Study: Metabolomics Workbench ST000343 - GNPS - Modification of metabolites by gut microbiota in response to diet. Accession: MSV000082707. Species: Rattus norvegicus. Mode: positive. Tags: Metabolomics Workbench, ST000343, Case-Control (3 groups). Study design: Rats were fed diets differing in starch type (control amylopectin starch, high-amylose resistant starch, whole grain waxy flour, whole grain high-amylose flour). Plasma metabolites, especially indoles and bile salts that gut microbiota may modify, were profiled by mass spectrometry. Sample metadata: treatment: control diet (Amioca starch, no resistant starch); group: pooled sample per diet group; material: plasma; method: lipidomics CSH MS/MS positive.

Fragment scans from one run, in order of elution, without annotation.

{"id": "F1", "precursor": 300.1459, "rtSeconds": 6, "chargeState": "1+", "msms": [[42.0594, 8], [45.0384, 22], [66.0443, 20], [95.0825, 12], [106.0655, 99], [106.1122, 18], [137.0097, 49], [137.0474, 7], [146.0651, 12], [165.0335, 14], [180.2270, 9], [201.1296, 9], [224.0695, 17], [228.1194, 21], [236.0953, 44], [263.7043, 9], [282.1395, 7], [300.1468, 100]]}

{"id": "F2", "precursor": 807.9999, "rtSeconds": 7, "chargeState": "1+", "msms": [[170.1432, 18], [209.9160, 10], [209.9811, 8], [291.7726, 5], [299.9175, 23], [299.9930, 8], [310.0344, 6], [321.9775, 6], [323.9937, 5], [328.2570, 6], [364.7368, 6], [392.9725, 7], [418.4662, 6], [425.7043, 16], [492.6923, 6], [502.2290, 6], [523.9427, 25], [523.9979, 11], [534.8672, 7], [580.5302, 6], [594.6202, 6], [650.6615, 5], [699.6393, 6], [699.7051, 7], [699.8039, 6], [784.2776, 8], [804.2857, 6], [807.9880, 100]]}

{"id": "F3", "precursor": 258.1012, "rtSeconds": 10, "msms": [[44.9363, 8], [51.0437, 16], [51.0698, 8], [77.0356, 18], [82.9930, 10], [93.0588, 100], [106.0706, 16], [113.8391, 8], [114.0049, 7], [177.9470, 8], [216.1157, 9]]}

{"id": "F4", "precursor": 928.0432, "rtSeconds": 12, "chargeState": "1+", "msms": [[50.0310, 13], [104.1150, 8], [121.0546, 32], [121.0843, 12], [162.1023, 8], [179.9367, 8], [188.2041, 8], [291.8411, 17], [342.7434, 8], [384.2653, 7], [405.7137, 8], [436.1368, 9], [537.6609, 7], [540.5551, 10], [560.9495, 9], [568.1624, 8], [575.7107, 9], [598.5493, 11], [647.3699, 8], [730.0902, 8], [807.9976, 100], [809.0144, 19], [819.5198, 18], [850.7128, 9], [864.2189, 9], [864.3203, 7], [893.8672, 9], [906.4820, 8]]}

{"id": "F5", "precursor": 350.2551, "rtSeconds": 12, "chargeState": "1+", "msms": [[87.0636, 100], [87.1108, 12], [106.9594, 10], [115.0922, 31], [144.8456, 14], [166.0872, 26], [180.8779, 10], [214.0305, 13], [228.0166, 14], [255.2111, 9], [257.8792, 10], [263.2942, 10], [302.0493, 29], [334.0370, 9], [344.2552, 13]]}

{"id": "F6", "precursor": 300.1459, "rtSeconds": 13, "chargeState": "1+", "msms": [[79.0499, 8], [87.9905, 9], [90.9698, 17], [93.0563, 62], [106.0625, 100], [106.0986, 14], [109.9146, 9], [113.9069, 10], [144.0798, 7], [147.0248, 7], [152.0575, 7], [152.0780, 13], [163.0389, 9], [165.0447, 17], [165.1001, 16], [165.8687, 8], [186.0517, 20], [186.0912, 8], [194.0577, 11], [229.8719, 19], [240.7711, 19], [240.8389, 8], [284.2083, 15]]}

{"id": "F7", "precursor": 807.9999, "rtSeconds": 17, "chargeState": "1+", "msms": [[200.9818, 9], [241.2693, 8], [278.7919, 7], [291.1058, 7], [293.1376, 6], [362.1839, 12], [395.1389, 6], [397.4601, 7], [436.2202, 6], [445.3014, 6], [467.0008, 7], [471.0936, 6], [488.0872, 7], [491.9781, 6], [529.0245, 7], [550.5398, 7], [550.9938, 7], [561.4384, 8], [566.3897, 7], [571.6663, 9], [578.9669, 8], [580.3774, 6], [591.9014, 19], [616.2999, 7], [660.6915, 15], [669.3126, 7], [730.8027, 8], [807.9965, 100]]}

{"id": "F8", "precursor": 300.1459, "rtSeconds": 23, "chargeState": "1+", "msms": [[55.0547, 96], [62.0118, 9], [77.0359, 24], [77.9034, 8], [80.0525, 10], [81.9600, 7], [83.0832, 25], [93.0535, 65], [93.1020, 8], [106.0668, 100], [106.1054, 12], [106.1237, 8], [180.0679, 8], [202.8985, 13], [212.1330, 40], [260.9415, 6], [267.8141, 6], [282.2073, 7]]}

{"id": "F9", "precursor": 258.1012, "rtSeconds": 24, "msms": [[51.0255, 17], [58.0703, 17], [79.0513, 21], [93.0565, 28], [93.0882, 11], [106.0632, 100], [111.0919, 9], [114.9988, 11], [143.0747, 9], [153.0979, 19], [157.8786, 11], [176.8219, 8], [187.0180, 11], [210.0523, 9], [253.7452, 9], [258.0991, 44]]}

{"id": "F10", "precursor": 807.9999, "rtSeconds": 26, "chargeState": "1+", "msms": [[109.0673, 8], [110.9772, 8], [152.1537, 10], [203.0740, 9], [209.9735, 8], [220.0305, 8], [239.1301, 10], [277.1548, 8], [278.2172, 9], [284.8965, 9], [345.1293, 9], [423.3012, 9], [458.8107, 18], [483.6923, 10], [495.7059, 8], [500.5364, 18], [502.2620, 14], [513.2858, 10], [517.6850, 8], [557.4583, 8], [576.8784, 15], [675.9722, 16], [695.9509, 19], [741.7444, 9], [790.2167, 14], [807.9963, 100]]}

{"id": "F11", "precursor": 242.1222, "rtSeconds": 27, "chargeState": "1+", "msms": [[51.0193, 26], [51.0345, 12], [67.0410, 7], [93.0525, 12], [106.0653, 100], [112.0325, 8], [126.0393, 19], [132.0208, 20], [142.1567, 8], [169.0778, 7], [193.2096, 7]]}

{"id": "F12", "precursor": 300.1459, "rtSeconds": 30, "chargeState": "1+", "msms": [[45.0367, 6], [56.0630, 5], [66.0988, 5], [80.0480, 28], [80.0637, 10], [81.0760, 15], [81.1052, 6], [93.0591, 31], [106.0628, 100], [106.1359, 10], [119.0655, 11], [119.1155, 6], [147.0285, 31], [147.0878, 6], [150.0375, 9], [161.1943, 11], [165.0367, 5], [182.9861, 5], [186.1387, 5], [213.1582, 5], [225.8759, 13], [228.0087, 5], [256.2222, 6], [263.7425, 5], [267.0739, 5], [282.1308, 5], [287.0946, 9], [300.1473, 22]]}

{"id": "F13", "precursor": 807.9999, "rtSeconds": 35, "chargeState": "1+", "msms": [[56.9025, 5], [91.0389, 9], [101.0572, 19], [173.8589, 8], [197.7962, 5], [206.8484, 5], [238.9494, 11], [258.7131, 5], [293.8564, 6], [303.2647, 4], [326.9677, 7], [327.8799, 25], [327.9435, 7], [402.7112, 9], [503.3573, 6], [504.1050, 5], [538.1171, 10], [558.5234, 5], [558.5727, 5], [569.2099, 5], [619.6976, 6], [629.9337, 12], [640.5768, 5], [672.2142, 6], [687.2493, 5], [744.7513, 6], [757.5319, 4], [808.0001, 100]]}

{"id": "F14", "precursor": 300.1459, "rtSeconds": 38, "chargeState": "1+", "msms": [[45.0369, 34], [79.9395, 5], [93.0557, 11], [94.0353, 5], [106.0667, 100], [106.1298, 6], [109.0971, 5], [114.9512, 5], [147.0318, 11], [149.1284, 16], [191.9429, 5], [196.0707, 5], [238.8105, 8], [265.7375, 12], [265.9388, 5], [275.9416, 6], [282.8254, 5], [284.8480, 5], [300.1500, 37]]}

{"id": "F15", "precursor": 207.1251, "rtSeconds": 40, "msms": [[49.9270, 32], [66.0327, 55], [96.0606, 36], [98.0468, 29], [113.8841, 35], [132.0745, 100], [136.1055, 29], [184.0803, 31], [194.1373, 32]]}

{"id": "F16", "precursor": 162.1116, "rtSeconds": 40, "msms": [[58.0687, 100], [87.9848, 10], [112.9340, 9], [121.9268, 9]]}

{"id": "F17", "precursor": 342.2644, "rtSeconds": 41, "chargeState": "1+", "msms": [[58.0659, 100], [60.8993, 6], [93.0755, 6], [117.0556, 14], [117.0941, 6], [157.1245, 6], [160.9926, 7], [170.9762, 11], [176.1813, 5], [180.0621, 51], [180.1039, 6], [276.8965, 6], [288.2998, 5], [306.9673, 5], [327.6951, 6], [332.9357, 6], [333.7643, 5]]}

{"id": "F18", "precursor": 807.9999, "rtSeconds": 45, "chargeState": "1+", "msms": [[107.0437, 7], [113.8395, 7], [154.9504, 8], [208.1016, 7], [231.9076, 7], [232.9436, 7], [237.8789, 7], [252.2128, 7], [267.7033, 25], [328.9488, 10], [380.6925, 7], [432.1862, 8], [460.1765, 8], [465.8029, 24], [466.9965, 8], [478.9678, 6], [503.0726, 7], [505.3559, 7], [505.4168, 6], [525.2919, 7], [545.0905, 7], [575.2041, 8], [595.6704, 6], [596.9370, 7], [610.2116, 7], [632.7658, 7], [807.9941, 100]]}

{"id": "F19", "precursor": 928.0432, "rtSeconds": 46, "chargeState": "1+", "msms": [[42.0629, 18], [67.9908, 10], [93.9940, 28], [161.8905, 10], [207.9070, 14], [266.1617, 12], [266.8293, 39], [279.7617, 12], [290.6952, 13], [327.0929, 19], [344.1806, 11], [410.8285, 13], [474.1746, 11], [477.9633, 10], [506.5197, 12], [519.7325, 15], [556.0979, 18], [703.7438, 10], [733.2150, 31], [752.7079, 14], [755.7984, 11], [786.3389, 30], [807.9977, 100], [808.0541, 40], [854.9934, 11], [869.7151, 11], [892.2186, 12], [901.5423, 11]]}

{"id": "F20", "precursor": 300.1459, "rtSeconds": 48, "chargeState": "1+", "msms": [[55.9575, 3], [77.0377, 8], [93.0552, 5], [106.0626, 100], [106.1340, 4], [168.0361, 5], [185.9187, 6], [234.0763, 4], [237.1002, 3], [256.7337, 3], [293.7971, 3]]}

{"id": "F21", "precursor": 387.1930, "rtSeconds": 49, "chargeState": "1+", "msms": [[55.0651, 8], [57.0328, 18], [57.0672, 45], [57.0892, 15], [71.0483, 17], [83.0483, 68], [85.0992, 6], [94.0450, 7], [94.8877, 4], [95.0524, 11], [101.0744, 12], [129.0631, 6], [147.0876, 10], [156.9975, 21], [167.1732, 5], [175.0137, 100], [175.0690, 18], [194.1523, 7], [231.0802, 14], [240.1501, 6], [270.7751, 4], [272.1929, 14], [274.7595, 4], [275.1044, 9], [275.6935, 5], [304.1432, 8], [327.8925, 5], [331.1162, 19]]}

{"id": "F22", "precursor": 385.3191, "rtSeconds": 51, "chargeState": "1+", "msms": [[45.0443, 100], [57.0709, 50], [78.8972, 25], [83.0873, 19], [96.0992, 13], [97.1089, 18], [100.1145, 13], [120.8827, 8], [137.1018, 12], [171.9830, 8], [194.0177, 10], [198.1701, 36], [198.2039, 37], [210.9539, 19], [216.2020, 61], [228.1215, 31], [228.1750, 10], [291.2040, 10], [297.6993, 10], [309.7110, 8], [322.9917, 9], [324.0248, 10], [373.3436, 8]]}

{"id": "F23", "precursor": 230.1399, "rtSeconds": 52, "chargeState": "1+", "msms": [[40.0283, 18], [58.0657, 100], [93.0558, 12], [105.9517, 14], [152.8269, 9], [155.0554, 15], [172.7897, 34], [188.1787, 10], [189.1278, 18], [194.0415, 10], [200.8194, 10], [226.9771, 12]]}

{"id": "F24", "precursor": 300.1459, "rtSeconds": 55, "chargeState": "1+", "msms": [[45.0345, 31], [45.0716, 16], [52.0454, 11], [57.9254, 10], [89.0624, 20], [93.0561, 23], [93.0800, 12], [94.0624, 61], [94.0950, 11], [95.0783, 14], [95.0951, 10], [106.0689, 100], [119.0120, 27], [135.0805, 26], [135.1350, 9], [160.1851, 10], [183.0165, 28], [232.9106, 18], [236.0867, 24], [236.1902, 9], [251.3179, 9], [282.1266, 23], [282.1707, 22], [300.1446, 70]]}

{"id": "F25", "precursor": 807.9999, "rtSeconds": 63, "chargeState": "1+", "msms": [[57.0719, 17], [84.0852, 6], [92.9950, 5], [101.0939, 18], [103.0745, 5], [103.0986, 5], [116.8627, 9], [159.1252, 12], [218.9924, 5], [225.1376, 5], [319.0394, 10], [328.8084, 5], [328.9231, 5], [331.9923, 10], [342.7434, 5], [388.4764, 6], [434.2214, 7], [441.3200, 5], [488.2018, 5], [500.3074, 6], [500.5517, 8], [683.6265, 5], [689.0720, 5], [689.3573, 5], [694.6494, 5], [712.7502, 5], [790.5148, 6], [808.0075, 100]]}

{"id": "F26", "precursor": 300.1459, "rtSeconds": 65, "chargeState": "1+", "msms": [[43.0532, 33], [57.0699, 16], [67.0524, 27], [80.8836, 4], [93.0574, 23], [94.9268, 4], [106.0666, 100], [106.1051, 15], [115.1365, 6], [129.0662, 18], [129.1006, 6], [172.0795, 18], [175.0927, 15], [175.1185, 5], [195.8541, 5], [230.7661, 4], [262.8101, 4], [272.7829, 5], [287.2086, 4], [300.1442, 17]]}

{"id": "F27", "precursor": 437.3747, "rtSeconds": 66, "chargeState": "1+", "msms": [[61.0169, 9], [77.9644, 6], [79.0548, 100], [90.9402, 6], [93.0687, 6], [95.0842, 66], [103.0926, 8], [109.0977, 13], [118.0698, 5], [128.0660, 7], [135.1129, 11], [149.1272, 7], [181.0903, 38], [181.1875, 5], [205.1495, 8], [218.1874, 8], [223.1604, 11], [268.0882, 7], [268.7969, 10], [303.2299, 39], [303.2768, 7], [369.1378, 5], [402.3291, 14], [402.3636, 8], [435.1178, 5]]}

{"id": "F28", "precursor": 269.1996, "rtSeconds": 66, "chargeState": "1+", "msms": [[41.0367, 22], [43.0549, 10], [43.0694, 11], [90.0395, 36], [107.0648, 55], [107.1263, 15], [155.9604, 9], [167.0690, 30], [167.0998, 21], [168.0678, 13], [169.0827, 100], [169.1390, 11], [169.1700, 15], [184.0963, 94], [184.2053, 8], [186.1055, 25], [191.2115, 9], [193.1145, 8], [198.7673, 9], [224.1311, 21], [225.9862, 18]]}

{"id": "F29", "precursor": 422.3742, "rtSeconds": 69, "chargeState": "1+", "msms": [[69.9820, 12], [76.9432, 21], [81.8977, 10], [83.0876, 19], [85.0256, 61], [97.0653, 11], [100.1130, 73], [101.0464, 20], [112.0759, 52], [162.0880, 16], [163.0914, 10], [168.1253, 15], [197.2020, 100], [198.1859, 28], [223.0664, 18], [236.2000, 10], [283.3495, 16], [297.2929, 89], [297.3398, 15], [313.0656, 13], [319.9000, 13], [323.2771, 86], [323.3857, 12], [337.4137, 11], [376.4461, 10]]}

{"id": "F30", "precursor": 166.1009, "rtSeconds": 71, "msms": [[42.0330, 42], [45.0229, 12], [84.8937, 54], [86.0295, 17], [94.1170, 11], [95.9254, 40], [96.0697, 100], [100.8709, 13], [108.0646, 11], [133.0934, 11], [133.8564, 16], [139.9453, 11]]}

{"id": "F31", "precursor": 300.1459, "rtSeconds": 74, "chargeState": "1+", "msms": [[51.9872, 7], [54.8935, 6], [63.9865, 6], [67.0506, 6], [90.9648, 13], [90.9894, 9], [105.0849, 6], [106.0656, 100], [106.1048, 17], [127.0849, 9], [135.1064, 7], [150.0350, 12], [189.1069, 20], [189.1621, 13], [191.1621, 25], [208.0542, 32], [209.8912, 6], [263.7046, 7], [267.1280, 17], [292.8232, 6], [294.3396, 17]]}

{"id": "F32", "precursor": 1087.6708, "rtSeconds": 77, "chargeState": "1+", "msms": [[172.0204, 8], [239.7735, 10], [374.1871, 10], [380.4352, 8], [469.1523, 10], [478.2514, 8], [543.3355, 17], [544.3441, 40], [579.7416, 8], [581.9575, 7], [633.0538, 9], [670.6067, 9], [705.1783, 8], [720.9919, 8], [739.5615, 11], [740.9329, 8], [752.1683, 13], [791.8889, 9], [812.8774, 8], [821.2180, 8], [844.5553, 7], [858.5033, 7], [865.4171, 8], [925.3969, 7], [929.0145, 8], [929.7299, 9], [1039.0449, 9], [1087.6764, 100]]}

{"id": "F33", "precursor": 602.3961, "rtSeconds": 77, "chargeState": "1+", "msms": [[104.1151, 24], [135.0620, 17], [169.1696, 17], [170.7902, 23], [184.0819, 34], [219.8178, 15], [230.1947, 14], [237.0127, 15], [244.2190, 12], [258.1050, 21], [262.9236, 14], [313.0146, 14], [313.6859, 12], [347.3312, 14], [365.4073, 18], [381.7800, 12], [406.2340, 13], [413.9132, 17], [507.6576, 13], [509.9378, 12], [513.3928, 13], [544.3375, 100], [544.4197, 19], [593.0667, 12]]}

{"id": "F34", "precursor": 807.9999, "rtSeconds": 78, "msms": [[58.0154, 8], [92.1270, 6], [119.8425, 5], [148.0992, 5], [175.2218, 7], [204.1474, 5], [227.8365, 5], [260.0669, 9], [310.1758, 5], [363.7182, 23], [394.1695, 8], [394.2025, 6], [410.4363, 5], [437.2142, 11], [502.0438, 6], [586.3300, 6], [615.9802, 5], [622.5840, 5], [634.3412, 6], [645.0626, 5], [726.4163, 5], [749.0689, 11], [759.6387, 5], [763.5698, 6], [778.8633, 5], [797.5521, 8], [807.9953, 100]]}

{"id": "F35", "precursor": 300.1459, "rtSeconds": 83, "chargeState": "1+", "msms": [[45.0384, 4], [90.9673, 9], [91.0208, 7], [93.0506, 17], [104.0480, 15], [106.0637, 100], [106.1070, 8], [109.0941, 5], [116.9614, 4], [118.9985, 7], [128.0479, 9], [180.0431, 7], [181.1024, 4], [183.0636, 5], [240.8028, 6], [264.9747, 6], [274.8738, 5], [280.1461, 5]]}

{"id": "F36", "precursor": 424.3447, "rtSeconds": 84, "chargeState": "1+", "msms": [[45.0430, 45], [45.0658, 15], [47.9717, 7], [69.9211, 7], [85.0295, 100], [85.1134, 9], [127.9420, 9], [134.1078, 7], [137.9004, 13], [182.1703, 7], [220.0810, 7], [254.0742, 7], [268.9345, 7], [334.8137, 7], [404.8572, 7]]}

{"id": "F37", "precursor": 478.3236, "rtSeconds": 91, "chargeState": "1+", "msms": [[86.0938, 15], [163.0155, 54], [163.1646, 4], [166.8033, 4], [181.1022, 9], [197.1100, 4], [206.0851, 15], [231.7966, 4], [252.2833, 4], [267.1318, 6], [274.1433, 16], [299.1575, 8], [320.9712, 7], [330.9131, 6], [331.8777, 5], [358.7495, 4], [390.3477, 4], [391.2324, 5], [405.2322, 21], [405.3015, 12], [407.4334, 4], [419.2596, 16], [422.0563, 7], [422.1908, 4], [434.2555, 7], [436.2915, 8], [478.3306, 100]]}

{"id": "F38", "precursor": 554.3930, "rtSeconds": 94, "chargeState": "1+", "msms": [[67.0580, 11], [89.0604, 22], [89.0929, 8], [104.1076, 100], [109.9320, 11], [112.0847, 7], [114.0886, 10], [184.0804, 24], [184.1200, 10], [200.1981, 6], [237.1567, 5], [326.7628, 6], [336.0141, 8], [363.0494, 13], [376.9364, 8], [379.9205, 7], [394.0671, 7], [431.4475, 6], [478.3189, 13], [496.3349, 45], [520.6433, 6]]}

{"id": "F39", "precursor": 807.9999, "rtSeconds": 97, "msms": [[161.0149, 9], [170.1117, 12], [177.1742, 12], [191.9669, 10], [258.2015, 12], [288.8460, 10], [313.7884, 15], [345.7167, 9], [346.9032, 9], [400.6847, 9], [403.8079, 47], [411.1010, 10], [423.4676, 9], [458.7336, 10], [481.9760, 9], [485.8433, 21], [510.4435, 9], [523.3759, 13], [611.2623, 9], [611.4044, 9], [613.6802, 10], [684.2852, 10], [685.2396, 9], [711.5522, 9], [723.4686, 9], [733.3976, 15], [752.1831, 9], [807.9985, 100]]}

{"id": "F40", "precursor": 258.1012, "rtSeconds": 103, "msms": [[59.0778, 7], [93.0545, 82], [93.0800, 38], [106.0635, 100], [108.0520, 17], [147.0935, 7], [154.8646, 8], [170.0000, 7], [186.0541, 33], [202.9266, 7], [248.9099, 7]]}

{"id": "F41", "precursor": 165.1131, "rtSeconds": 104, "msms": [[42.0383, 100], [42.0551, 28], [63.0709, 12], [66.0294, 52], [123.9010, 12], [149.0446, 12]]}

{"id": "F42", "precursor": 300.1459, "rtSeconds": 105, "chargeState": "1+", "msms": [[42.0347, 46], [43.0199, 17], [45.0418, 30], [45.0514, 24], [52.0079, 10], [54.0366, 26], [66.0436, 37], [66.0662, 11], [67.0646, 9], [84.0555, 17], [93.0602, 17], [94.9380, 69], [104.8555, 10], [106.0681, 100], [106.1336, 11], [128.9203, 17], [141.9159, 9], [149.0508, 32], [159.1108, 10], [177.8321, 9], [260.7841, 10]]}

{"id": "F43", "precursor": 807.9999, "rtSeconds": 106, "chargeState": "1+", "msms": [[56.0836, 7], [69.9692, 7], [118.9263, 7], [136.8704, 7], [138.8803, 7], [177.8526, 10], [191.1010, 10], [207.1698, 7], [217.0090, 7], [230.2774, 7], [240.1346, 7], [254.8921, 11], [259.9034, 9], [270.0382, 7], [310.7519, 11], [328.9669, 8], [337.1093, 7], [378.1865, 7], [379.8079, 9], [433.3100, 8], [530.3574, 7], [635.9762, 7], [667.5902, 7], [700.9587, 8], [719.1728, 8], [771.7183, 7], [798.7243, 7], [807.9901, 100]]}

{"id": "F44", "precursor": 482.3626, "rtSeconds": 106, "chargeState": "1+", "msms": [[43.0561, 7], [63.9359, 4], [86.0979, 10], [86.1148, 6], [96.0858, 3], [104.1049, 100], [128.0837, 6], [139.9112, 3], [184.0670, 25], [184.1145, 5], [186.2155, 3], [285.1944, 4], [323.0427, 3], [333.9003, 3], [343.2826, 3], [381.1973, 4], [383.0050, 4], [386.6671, 3]]}

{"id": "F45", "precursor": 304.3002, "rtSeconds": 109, "msms": [[43.0562, 9], [57.0678, 42], [74.9425, 8], [80.0497, 100], [80.0823, 14], [82.0601, 10], [93.0609, 29], [119.1395, 8], [148.0715, 10], [165.2046, 7], [175.0320, 8], [245.7482, 14]]}

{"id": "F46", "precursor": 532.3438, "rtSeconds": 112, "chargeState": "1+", "msms": [[43.9661, 9], [89.0564, 18], [96.9410, 11], [96.9995, 9], [99.0448, 14], [104.0987, 18], [112.8517, 9], [147.0034, 17], [165.0857, 17], [166.8762, 10], [183.1334, 9], [210.1489, 28], [262.3258, 22], [302.3283, 18], [307.0428, 46], [311.0970, 38], [327.3021, 31], [364.2975, 9], [371.6953, 15], [405.3549, 10], [406.7553, 9], [440.2605, 10], [473.2591, 100], [473.4653, 18], [473.7657, 14]]}

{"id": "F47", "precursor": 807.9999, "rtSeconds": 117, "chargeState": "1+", "msms": [[75.9475, 23], [109.9987, 12], [123.0636, 13], [198.0471, 13], [262.2692, 12], [262.3273, 9], [273.3047, 10], [290.8017, 11], [297.1638, 11], [300.9683, 15], [402.9296, 10], [413.7216, 11], [426.0349, 11], [472.6652, 11], [481.9776, 9], [499.2532, 9], [514.9844, 40], [526.1348, 10], [550.6454, 9], [571.8705, 13], [663.4108, 9], [705.6499, 10], [713.5148, 13], [715.2646, 16], [715.6513, 9], [718.4634, 10], [807.9941, 100]]}

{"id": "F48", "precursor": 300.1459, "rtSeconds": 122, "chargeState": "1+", "msms": [[77.1064, 4], [80.0475, 6], [80.0682, 4], [85.9757, 6], [88.0551, 4], [92.0553, 13], [93.0617, 67], [106.0656, 100], [106.1377, 7], [108.9718, 12], [118.9974, 22], [122.0667, 5], [136.9402, 4], [146.9342, 7], [150.0213, 5], [150.1058, 4], [204.0981, 6], [210.1497, 4], [234.2963, 4], [246.1623, 5], [273.2288, 4]]}

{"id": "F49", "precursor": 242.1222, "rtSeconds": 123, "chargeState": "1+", "msms": [[53.9690, 9], [62.0126, 9], [67.0271, 33], [106.0658, 100], [144.9779, 10], [150.0352, 38], [150.0832, 10], [172.2014, 9], [184.9501, 9], [212.9097, 22], [223.8382, 9]]}

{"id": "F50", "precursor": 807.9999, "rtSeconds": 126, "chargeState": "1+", "msms": [[55.0458, 8], [58.0433, 6], [60.0375, 8], [75.0204, 6], [77.9540, 6], [102.1380, 5], [223.2282, 6], [256.1110, 9], [302.3553, 14], [337.3519, 6], [368.3212, 7], [372.8002, 6], [389.0522, 5], [389.7012, 6], [404.1068, 7], [438.2983, 6], [484.9434, 5], [528.6021, 8], [561.1530, 5], [663.2628, 6], [676.9573, 5], [691.4710, 7], [694.9804, 6], [711.7676, 6], [755.7800, 6], [799.3010, 8], [801.5354, 6], [807.9952, 100]]}

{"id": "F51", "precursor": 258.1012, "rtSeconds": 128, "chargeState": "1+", "msms": [[56.9630, 11], [80.0113, 13], [99.1024, 13], [106.0725, 45], [107.0706, 92], [108.0543, 29], [133.0169, 100], [154.0441, 11], [175.8383, 12], [201.1364, 13], [231.0801, 13], [245.1872, 22]]}
